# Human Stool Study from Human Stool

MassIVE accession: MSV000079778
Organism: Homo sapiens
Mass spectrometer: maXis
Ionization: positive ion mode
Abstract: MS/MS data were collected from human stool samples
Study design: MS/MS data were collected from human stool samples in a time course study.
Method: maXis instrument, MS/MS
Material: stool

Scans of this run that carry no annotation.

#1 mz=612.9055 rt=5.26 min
m/z	abundance
102.072	14
133.092	100
144.083	38
155.104	16
166.098	25
177.120	66
221.147	20
301.167	15
344.187	26
468.267	43
469.270	24
593.355	31
594.352	15
611.355	13

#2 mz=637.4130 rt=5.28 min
m/z	abundance
102.075	12
124.089	10
133.095	100
134.099	8
144.087	51
146.103	6
155.109	10
166.100	28
175.109	8
177.124	71
188.116	13
210.130	6
221.152	18
510.257	11

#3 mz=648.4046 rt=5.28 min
m/z	abundance
133.095	8
134.097	1
144.087	6
166.101	3
177.124	5
178.127	1
188.116	2
210.131	1
221.152	2
232.145	1
645.393	3
645.897	2
646.398	2
648.406	100

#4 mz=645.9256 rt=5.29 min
m/z	abundance
133.095	100
134.097	9
144.086	64
155.109	7
166.101	45
175.108	9
177.124	69
188.115	24
199.108	9
210.130	13
221.152	29
232.144	8
331.191	8
435.249	7

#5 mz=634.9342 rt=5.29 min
m/z	abundance
102.074	15
124.089	10
133.095	100
134.099	10
144.087	36
146.104	9
155.108	13
166.101	23
177.124	70
178.127	12
188.116	11
221.151	19
510.256	17
633.380	14

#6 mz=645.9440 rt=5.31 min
m/z	abundance
102.078	16
124.092	12
133.099	100
144.090	36
146.106	15
155.114	14
166.106	27
168.120	8
175.113	7
177.129	56
188.119	15
210.137	10
221.158	18
265.189	7

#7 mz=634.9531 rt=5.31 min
m/z	abundance
102.079	10
124.092	12
133.099	100
134.103	7
144.090	31
155.114	13
166.105	18
175.114	7
177.129	53
188.120	9
221.159	17
265.189	7
510.270	26
633.401	11

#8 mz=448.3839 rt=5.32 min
m/z	abundance
128.083	9
133.098	18
138.045	5
139.065	7
144.090	9
152.073	5
174.088	5
177.129	18
188.120	4
196.102	5
218.118	5
233.090	4
430.372	100
431.375	29

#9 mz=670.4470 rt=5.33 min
m/z	abundance
133.100	7
144.093	7
166.108	5
177.131	5
188.122	3
210.138	2
221.161	2
232.154	1
265.191	1
667.438	3
667.939	3
668.443	2
668.943	1
670.448	100

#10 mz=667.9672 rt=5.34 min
m/z	abundance
102.079	9
124.094	9
133.100	100
144.092	74
155.116	8
166.108	56
177.131	79
178.134	14
188.122	27
210.138	18
221.160	22
232.154	7
265.196	11
287.173	7

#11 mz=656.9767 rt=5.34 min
m/z	abundance
102.079	15
124.094	13
133.100	100
144.092	45
155.116	13
166.107	24
175.116	9
177.131	84
178.133	10
188.123	18
210.138	8
221.161	19
265.193	9
655.422	16

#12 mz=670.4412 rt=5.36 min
m/z	abundance
102.078	4
124.094	4
133.099	20
144.090	9
146.106	2
155.113	3
166.106	5
177.128	15
188.121	4
221.157	3
667.428	3
667.932	2
668.431	3
670.438	100

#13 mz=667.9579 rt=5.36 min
m/z	abundance
102.078	19
124.092	22
131.085	7
133.099	100
144.090	23
146.107	18
155.114	20
166.104	22
168.122	7
175.112	16
177.128	64
188.119	7
199.143	8
221.159	13

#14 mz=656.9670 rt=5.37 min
m/z	abundance
124.094	17
133.099	100
134.103	11
144.090	49
155.113	13
166.105	37
177.128	76
188.118	23
210.135	9
221.158	28
466.275	10
498.306	22
499.306	10
655.413	21

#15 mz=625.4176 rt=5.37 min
m/z	abundance
133.097	5
301.181	16
329.180	7
343.197	17
344.204	43
345.207	9
467.278	3
468.293	100
469.295	33
470.300	6
593.387	72
594.390	35
595.397	7
622.084	10

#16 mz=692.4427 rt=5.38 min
m/z	abundance
133.097	7
134.101	1
144.088	6
166.103	4
177.126	5
188.117	3
210.131	1
221.155	2
232.150	1
331.198	1
689.434	4
689.934	2
690.438	2
692.443	100

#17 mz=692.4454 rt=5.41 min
m/z	abundance
102.075	21
124.089	19
131.079	6
133.095	100
144.087	17
146.104	15
155.109	19
166.102	10
168.118	8
175.108	6
177.124	61
221.153	14
689.430	11
689.927	8

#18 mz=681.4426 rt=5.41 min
m/z	abundance
102.075	16
122.072	10
124.090	13
133.095	100
134.099	10
144.086	92
166.101	40
175.108	10
177.124	72
178.129	10
188.117	16
221.153	27
265.183	10
595.382	11

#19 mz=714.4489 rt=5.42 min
m/z	abundance
133.095	7
144.087	6
166.101	5
177.124	5
188.115	3
210.129	1
221.151	2
232.144	1
254.159	1
265.182	1
711.438	4
711.943	4
712.446	2
714.451	100

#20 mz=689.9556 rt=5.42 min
m/z	abundance
102.076	24
111.082	5
124.090	25
133.095	100
144.087	13
146.103	20
155.109	21
166.102	6
168.118	5
175.107	9
177.124	50
199.139	8
221.154	14
265.180	6

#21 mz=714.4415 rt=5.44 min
m/z	abundance
133.093	9
144.085	8
155.109	1
166.099	4
177.122	6
178.126	1
188.112	4
210.127	1
221.149	2
232.141	1
711.432	4
711.937	3
712.438	2
714.443	100

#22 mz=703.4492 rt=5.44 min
m/z	abundance
102.074	7
124.088	14
131.079	5
133.094	100
134.098	8
144.085	62
146.103	7
155.108	9
166.098	36
175.105	9
177.122	85
188.113	22
210.128	9
221.151	30

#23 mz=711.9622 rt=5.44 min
m/z	abundance
102.075	7
124.089	8
133.093	100
134.097	7
144.085	58
146.102	9
155.109	16
166.099	46
177.122	74
178.125	8
188.114	26
210.127	14
221.150	21
265.177	7

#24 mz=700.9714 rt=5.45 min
m/z	abundance
102.074	12
124.087	10
131.077	11
133.093	100
134.097	10
144.085	42
146.102	8
155.109	17
166.100	31
175.106	9
177.122	72
188.113	18
221.150	19
699.415	16

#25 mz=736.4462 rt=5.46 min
m/z	abundance
133.092	10
144.083	7
166.096	5
177.120	6
178.123	1
188.111	4
210.124	2
221.148	2
232.139	1
265.175	1
733.435	4
733.943	2
734.442	2
736.447	100

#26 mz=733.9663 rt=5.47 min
m/z	abundance
122.070	7
124.087	7
133.092	100
134.095	8
144.084	85
146.099	9
166.097	50
175.103	9
177.120	73
188.111	42
210.124	19
221.148	26
232.139	9
265.174	8

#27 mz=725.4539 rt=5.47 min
m/z	abundance
102.072	8
124.087	6
133.092	100
134.094	7
144.083	52
146.100	6
155.105	8
166.096	40
175.104	7
177.120	68
188.111	20
210.125	10
221.147	21
265.175	7

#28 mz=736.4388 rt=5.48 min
m/z	abundance
124.086	2
133.091	15
144.082	9
166.095	7
177.118	12
178.122	2
188.108	4
210.123	2
221.145	3
232.136	2
733.435	4
733.934	3
734.445	2
736.439	100

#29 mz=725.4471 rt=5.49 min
m/z	abundance
102.071	8
124.084	8
131.075	8
133.091	100
134.094	8
144.082	49
155.104	10
166.095	43
175.102	7
177.118	69
188.109	26
210.123	14
221.145	22
265.175	7

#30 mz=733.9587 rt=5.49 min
m/z	abundance
102.071	15
117.097	9
124.086	16
133.091	100
134.093	9
144.082	41
146.099	11
155.103	23
166.094	35
175.102	7
177.118	80
188.109	17
199.132	7
221.145	19

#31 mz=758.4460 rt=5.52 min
m/z	abundance
133.089	9
134.093	1
144.081	7
166.094	7
177.116	8
178.119	1
188.107	4
210.121	2
221.143	3
232.135	2
755.438	4
755.939	3
756.438	2
758.447	100

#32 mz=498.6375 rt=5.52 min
m/z	abundance
102.071	37
124.084	35
133.089	100
134.093	9
144.080	31
146.097	29
166.093	16
177.117	76
221.144	19
349.191	18
393.218	20
437.243	18
481.271	17
496.950	9

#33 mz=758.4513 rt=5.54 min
m/z	abundance
102.070	12
124.084	13
133.089	57
134.092	4
144.080	10
146.096	10
155.102	14
166.093	7
168.109	4
175.100	5
177.115	36
178.117	5
221.143	8
758.441	100

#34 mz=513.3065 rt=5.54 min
m/z	abundance
102.070	34
124.083	33
133.089	100
144.079	36
146.097	21
166.093	12
177.116	63
221.142	12
349.190	11
393.216	11
437.243	12
481.270	11
511.285	12
511.620	12

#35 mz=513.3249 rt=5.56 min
m/z	abundance
102.073	33
124.087	29
133.092	100
144.083	30
146.100	20
155.105	9
166.097	15
177.120	57
221.148	11
349.198	9
393.226	15
437.256	13
481.282	12
511.299	9

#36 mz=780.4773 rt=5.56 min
m/z	abundance
102.073	3
124.087	2
133.092	17
144.084	10
146.100	3
166.097	7
177.121	15
188.112	5
210.123	3
221.149	5
777.466	4
777.972	5
778.475	3
780.477	100

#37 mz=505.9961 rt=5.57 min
m/z	abundance
102.073	43
111.079	6
117.097	7
124.086	32
131.077	5
133.093	100
134.097	6
144.084	6
146.100	22
155.106	18
175.104	4
177.120	37
178.123	6
221.148	8

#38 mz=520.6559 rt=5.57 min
m/z	abundance
102.073	44
124.087	28
131.075	6
133.093	100
134.095	5
144.083	10
146.101	14
155.106	11
166.097	8
174.080	4
175.105	5
177.120	50
188.112	4
221.148	6

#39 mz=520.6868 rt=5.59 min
m/z	abundance
102.076	53
111.082	5
124.091	30
131.079	7
133.096	100
134.100	8
144.087	6
146.105	15
155.111	13
166.102	5
168.119	5
175.110	5
177.126	50
221.154	7

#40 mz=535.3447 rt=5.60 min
m/z	abundance
102.076	31
124.090	21
133.096	100
134.099	8
137.074	6
144.087	24
146.104	13
152.070	6
155.110	10
166.102	16
174.085	5
177.125	50
188.117	9
221.155	13

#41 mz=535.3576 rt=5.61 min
m/z	abundance
102.075	45
111.081	5
124.090	33
133.096	100
134.099	5
144.087	10
146.104	15
155.109	12
166.101	7
175.108	6
177.125	40
178.128	5
188.116	4
221.153	9

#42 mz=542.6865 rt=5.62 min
m/z	abundance
102.075	37
124.090	31
133.096	100
144.087	30
146.104	24
166.101	14
177.124	75
221.153	18
393.236	11
437.264	11
481.293	11
525.324	11
540.662	13
540.998	14

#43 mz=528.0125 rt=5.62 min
m/z	abundance
102.075	44
124.090	45
133.095	100
144.086	42
146.104	23
166.101	19
177.124	76
221.153	14
349.208	15
393.238	15
437.262	12
481.294	14
525.325	10
526.323	11

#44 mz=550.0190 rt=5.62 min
m/z	abundance
102.075	19
124.090	13
133.096	100
144.087	61
146.104	7
152.070	15
166.101	35
174.084	10
177.124	68
188.115	20
196.099	8
210.130	11
221.154	19
393.233	7

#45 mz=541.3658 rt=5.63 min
m/z	abundance
102.076	35
124.089	28
133.096	100
144.087	35
146.104	19
155.109	14
166.101	18
177.125	57
221.153	13
349.206	7
393.236	9
437.265	9
481.293	10
525.324	7

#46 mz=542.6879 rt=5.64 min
m/z	abundance
102.075	34
124.090	25
133.095	100
144.087	27
146.104	21
155.110	10
166.101	12
177.124	62
221.153	18
349.206	9
393.234	11
437.265	10
481.294	11
525.319	10

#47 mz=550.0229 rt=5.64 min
m/z	abundance
102.075	34
124.089	27
131.078	6
133.095	100
134.099	7
144.087	24
146.104	18
155.109	15
166.100	12
177.124	50
178.127	5
188.115	8
210.131	4
221.153	11

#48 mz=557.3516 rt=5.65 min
m/z	abundance
102.075	30
124.089	27
133.096	100
144.087	35
146.104	21
155.110	10
166.101	18
177.124	72
221.152	19
393.236	10
437.263	10
555.338	18
555.674	20
557.345	43

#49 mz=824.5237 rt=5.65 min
m/z	abundance
102.076	7
124.089	9
133.095	46
144.087	8
146.104	7
155.110	9
166.102	10
175.108	6
177.124	30
199.137	5
221.153	10
821.512	6
822.022	7
824.523	100

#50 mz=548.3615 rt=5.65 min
m/z	abundance
102.075	44
111.081	5
124.089	28
131.078	6
133.095	100
134.098	5
144.086	10
146.104	17
155.110	15
166.101	6
174.084	4
177.124	48
178.127	4
221.153	6

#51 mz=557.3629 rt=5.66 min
m/z	abundance
102.075	40
124.089	28
133.095	100
144.086	34
146.103	22
155.109	11
166.100	16
168.117	11
177.123	71
221.152	16
437.262	10
481.293	10
525.321	10
555.336	12

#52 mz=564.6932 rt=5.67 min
m/z	abundance
102.075	24
124.089	20
133.095	100
144.086	53
146.103	12
152.069	8
155.109	8
166.101	27
174.083	8
177.124	63
188.115	15
196.099	8
210.129	8
221.152	19

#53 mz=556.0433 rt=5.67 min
m/z	abundance
102.075	43
124.089	31
133.095	100
144.086	36
146.103	25
155.109	11
166.100	19
177.123	68
188.114	9
221.153	17
393.234	9
437.263	11
481.293	10
525.321	9

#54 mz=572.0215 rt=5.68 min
m/z	abundance
102.075	23
124.089	27
133.095	94
144.086	47
146.104	21
166.101	27
177.124	71
188.115	16
221.152	19
481.293	10
569.350	12
570.011	37
570.349	39
572.019	100

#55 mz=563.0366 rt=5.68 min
m/z	abundance
102.075	38
111.081	5
124.089	27
133.095	100
134.098	8
144.086	16
146.103	17
155.109	17
166.101	12
175.106	4
177.124	46
178.126	5
188.115	6
221.152	9

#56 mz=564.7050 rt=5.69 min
m/z	abundance
102.074	50
111.079	6
124.088	38
131.078	5
133.094	100
134.097	7
144.085	12
146.102	17
155.108	19
166.099	6
175.104	5
177.122	44
178.124	5
221.150	7

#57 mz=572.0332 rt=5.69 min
m/z	abundance
102.075	28
124.088	25
133.094	100
144.085	35
146.103	21
155.107	12
166.099	18
177.122	63
221.151	16
393.230	10
437.259	11
525.316	9
570.008	10
570.343	12

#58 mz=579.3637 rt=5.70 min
m/z	abundance
102.074	19
124.088	19
131.070	8
133.094	100
144.085	67
146.101	9
155.108	10
166.098	47
177.122	66
188.113	22
210.127	10
221.150	23
232.141	9
569.344	7

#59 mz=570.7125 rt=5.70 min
m/z	abundance
102.074	31
124.088	25
133.094	100
144.085	32
146.102	19
155.108	9
166.099	20
168.115	9
177.122	58
188.113	10
221.151	17
393.230	9
437.259	10
481.287	9

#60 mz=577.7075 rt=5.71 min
m/z	abundance
102.074	28
124.088	23
133.094	100
134.096	8
144.085	49
146.102	18
155.107	13
166.100	29
175.105	6
177.122	74
188.113	15
210.128	7
221.150	16
232.142	6

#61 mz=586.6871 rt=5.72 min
m/z	abundance
102.071	28
124.084	29
133.090	100
144.081	43
146.098	19
155.102	12
166.094	23
177.116	69
188.108	12
221.144	17
393.219	10
525.300	10
584.666	14
585.002	13

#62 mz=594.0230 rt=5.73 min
m/z	abundance
102.071	18
124.084	21
133.090	100
134.093	12
137.067	11
144.080	56
146.098	15
155.102	12
166.094	50
177.117	86
188.108	28
210.121	12
221.143	26
232.134	10

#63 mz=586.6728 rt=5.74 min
m/z	abundance
102.068	36
124.081	32
133.085	100
144.076	42
146.093	20
155.098	13
166.089	17
177.110	69
188.103	11
221.135	20
393.208	9
437.232	9
481.258	10
584.648	11

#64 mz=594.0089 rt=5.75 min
m/z	abundance
102.068	34
124.080	33
131.068	6
133.085	100
134.089	6
144.076	25
146.093	20
155.098	20
166.088	18
168.105	6
175.093	7
177.110	58
188.101	10
221.136	15

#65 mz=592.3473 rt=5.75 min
m/z	abundance
102.068	40
111.073	5
124.080	28
133.086	100
134.089	7
144.076	14
146.093	17
155.098	16
166.089	10
168.106	5
177.111	49
188.101	6
199.122	4
221.136	12

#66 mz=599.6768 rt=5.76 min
m/z	abundance
102.067	29
124.080	29
133.085	100
134.089	7
144.076	43
146.093	25
155.098	14
166.089	24
177.111	69
188.102	10
221.137	19
393.207	9
437.231	8
525.284	9

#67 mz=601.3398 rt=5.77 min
m/z	abundance
102.066	32
124.079	22
133.084	100
144.074	44
146.091	24
155.096	13
166.086	27
177.108	78
188.099	10
221.133	17
393.201	10
437.225	9
481.252	9
599.315	11

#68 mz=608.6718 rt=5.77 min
m/z	abundance
102.066	23
124.079	20
133.084	100
144.073	39
146.091	16
155.095	14
166.086	33
177.109	68
178.113	7
188.099	16
210.110	8
221.133	16
232.124	8
254.135	8

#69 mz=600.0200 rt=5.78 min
m/z	abundance
102.066	36
124.078	28
133.083	100
144.074	44
146.091	23
155.095	11
166.086	27
175.092	8
177.108	68
188.098	10
221.133	25
349.176	8
393.198	8
481.252	8

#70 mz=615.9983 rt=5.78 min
m/z	abundance
102.066	27
124.078	26
133.084	100
144.074	42
146.091	25
155.096	13
166.086	28
177.108	70
188.099	17
221.134	20
393.201	11
613.992	22
614.327	21
615.996	95

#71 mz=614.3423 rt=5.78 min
m/z	abundance
102.066	24
124.079	27
133.084	100
144.074	48
146.091	20
155.097	11
166.086	31
177.108	65
178.111	10
188.099	14
210.111	9
221.133	19
393.199	7
525.275	9

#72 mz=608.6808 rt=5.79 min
m/z	abundance
102.065	46
111.071	5
124.077	27
131.065	6
133.082	100
134.085	8
144.073	12
146.089	18
155.094	19
166.085	10
175.091	5
177.107	40
188.097	6
221.131	9

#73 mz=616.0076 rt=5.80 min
m/z	abundance
102.065	33
124.077	30
133.082	100
144.072	40
146.089	21
155.093	15
166.084	29
177.106	83
188.097	12
221.131	21
481.245	13
613.316	10
613.984	13
614.317	12

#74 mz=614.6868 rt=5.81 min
m/z	abundance
102.065	31
124.077	29
133.082	100
134.085	8
144.072	38
146.089	24
155.094	12
166.084	27
168.101	10
177.106	66
188.096	15
221.130	18
349.172	9
437.218	9

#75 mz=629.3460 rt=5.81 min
m/z	abundance
102.065	26
124.077	25
131.065	8
133.082	100
144.072	53
146.089	21
155.094	16
166.085	42
175.089	8
177.106	80
188.096	23
210.108	10
221.131	22
243.111	8

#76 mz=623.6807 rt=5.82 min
m/z	abundance
102.064	39
124.075	30
131.063	5
133.080	100
134.085	5
144.071	15
146.087	17
155.092	18
166.081	11
168.098	6
177.104	52
188.094	6
221.128	11
622.001	11

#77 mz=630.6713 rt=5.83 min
m/z	abundance
102.063	26
124.075	22
133.080	100
134.082	9
144.071	45
146.087	19
155.091	14
166.082	33
177.104	72
178.107	8
188.093	14
221.128	23
628.651	14
628.984	13

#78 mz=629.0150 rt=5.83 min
m/z	abundance
102.064	27
124.075	25
133.080	100
134.083	14
144.070	46
146.087	23
155.091	14
166.082	35
168.097	10
175.088	9
177.104	85
188.095	25
199.086	9
221.128	18

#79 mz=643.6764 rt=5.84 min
m/z	abundance
102.064	27
124.075	31
133.080	100
144.070	67
146.088	27
155.091	17
166.082	47
175.088	11
177.104	91
178.106	13
188.094	33
210.106	22
221.129	23
254.131	14

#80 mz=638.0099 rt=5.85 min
m/z	abundance
102.062	41
124.073	39
131.063	8
133.079	100
134.082	10
144.068	18
146.085	18
155.090	18
166.079	17
168.096	7
175.084	7
177.101	69
188.091	9
221.124	17

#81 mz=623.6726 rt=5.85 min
m/z	abundance
102.062	43
124.073	26
133.078	100
134.082	10
144.070	15
146.085	22
155.091	22
166.079	14
168.097	9
175.085	7
177.101	49
188.092	9
221.125	8
621.993	43

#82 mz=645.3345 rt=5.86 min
m/z	abundance
102.063	27
124.074	29
133.079	100
144.068	56
146.085	21
155.090	13
166.080	29
168.097	11
177.101	67
188.091	13
210.102	11
221.124	24
437.211	10
643.649	12

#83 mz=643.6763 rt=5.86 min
m/z	abundance
102.062	36
124.074	21
133.078	100
134.081	11
144.068	41
146.086	24
155.090	24
166.080	31
175.087	10
177.101	77
188.090	19
210.101	10
221.125	22
437.209	9

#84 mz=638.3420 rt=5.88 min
m/z	abundance
102.062	42
117.083	6
124.073	36
133.077	100
134.081	7
144.067	15
146.084	28
155.089	25
166.079	13
168.093	9
175.083	8
177.100	53
199.112	11
221.121	10

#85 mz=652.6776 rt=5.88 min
m/z	abundance
102.062	37
117.084	7
124.073	32
131.061	6
133.077	100
134.080	7
144.067	25
146.084	26
155.089	26
166.079	12
168.095	8
177.100	58
188.091	8
221.123	11

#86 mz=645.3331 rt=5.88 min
m/z	abundance
102.062	23
124.073	33
131.062	15
133.078	100
144.068	50
146.083	25
155.089	17
166.080	40
168.098	12
177.100	81
188.091	16
210.104	12
221.124	18
643.315	16

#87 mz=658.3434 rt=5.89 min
m/z	abundance
102.062	25
124.072	31
133.078	100
144.067	44
146.084	15
155.089	17
166.078	26
177.100	68
178.104	10
188.090	19
199.114	8
210.100	11
221.123	18
393.184	8

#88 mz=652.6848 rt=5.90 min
m/z	abundance
102.062	51
124.074	30
131.061	6
133.078	100
134.081	11
144.067	15
146.084	18
155.089	15
166.078	14
175.085	7
177.101	55
188.092	8
199.111	10
221.123	15

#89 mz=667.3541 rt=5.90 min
m/z	abundance
102.062	37
117.084	7
124.074	33
131.060	10
133.078	100
134.081	9
144.068	27
146.085	25
155.089	22
166.080	18
177.100	68
188.092	11
210.102	6
221.123	20

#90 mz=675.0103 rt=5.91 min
m/z	abundance
102.062	24
124.073	23
133.078	100
144.068	49
146.083	13
155.089	12
166.079	32
175.086	9
177.101	65
188.091	18
221.123	17
232.112	10
672.997	14
675.003	71

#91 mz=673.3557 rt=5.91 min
m/z	abundance
102.063	19
124.073	22
133.078	100
144.068	50
146.085	18
155.089	13
166.080	45
168.096	8
175.084	8
177.101	75
188.092	20
210.101	12
221.124	23
232.114	9
